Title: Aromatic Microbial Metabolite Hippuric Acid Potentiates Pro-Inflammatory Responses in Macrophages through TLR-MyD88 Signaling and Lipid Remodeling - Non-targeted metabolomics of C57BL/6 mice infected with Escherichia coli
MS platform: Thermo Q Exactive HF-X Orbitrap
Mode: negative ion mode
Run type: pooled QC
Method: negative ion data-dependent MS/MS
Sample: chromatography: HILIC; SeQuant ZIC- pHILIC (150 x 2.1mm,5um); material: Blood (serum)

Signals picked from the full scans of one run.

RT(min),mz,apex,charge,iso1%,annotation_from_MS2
8.99,94.981,1.7e7,-,-,
8.99,116.929,1.7e7,-,-,
8.99,254.982,1.6e7,1,6,C6H7O9S-
9.00,161.046,6.8e6,-,-,C6H9O5-
9.07,145.062,1.9e8,1,0,C5H9N2O3-
9.09,146.046,1.9e7,-,-,
9.09,146.065,1.1e7,1,2,
9.09,127.051,8.3e6,1,6,C5H7N2O2-
9.12,145.062,1.9e8,1,0,C5H9N2O3-
9.16,146.046,3.9e7,1,5,
9.23,194.906,1.9e7,-,-,
9.23,80.975,8.2e6,-,-,
9.25,94.981,1.7e7,-,-,
9.25,180.900,1.6e7,-,-,
9.25,116.929,1.6e7,-,-,
9.28,94.981,1.7e7,-,-,
9.28,116.929,1.6e7,-,-,
9.31,180.900,3.5e7,-,-,
9.31,80.975,2.5e7,-,-,
9.32,78.959,6.8e6,-,-,
9.34,80.975,3.4e7,-,-,
9.35,78.959,6.9e6,-,-,
9.35,258.878,6.2e6,-,-,
9.37,159.030,9.8e6,-,-,
9.38,80.975,3.1e7,-,-,
9.40,94.981,1.7e7,-,-,
9.40,194.906,1.6e7,-,-,
9.40,174.041,6.2e6,1,6,
9.43,116.929,1.3e7,-,-,
9.44,161.046,8.5e6,1,6,
9.47,194.906,2.2e7,-,-,
9.49,94.981,1.7e7,-,-,
9.50,116.929,1.4e7,-,-,
9.50,818.857,8.1e6,2,77,
9.56,132.030,1.1e7,-,-,C4H7NO4 [M-H]-
9.56,174.088,1.1e7,-,-,
9.57,117.019,2.6e7,-,-,
9.57,116.929,1.5e7,-,-,
9.57,171.007,1.0e7,1,3,C3H8O6P-
9.62,174.088,1.5e7,1,6,
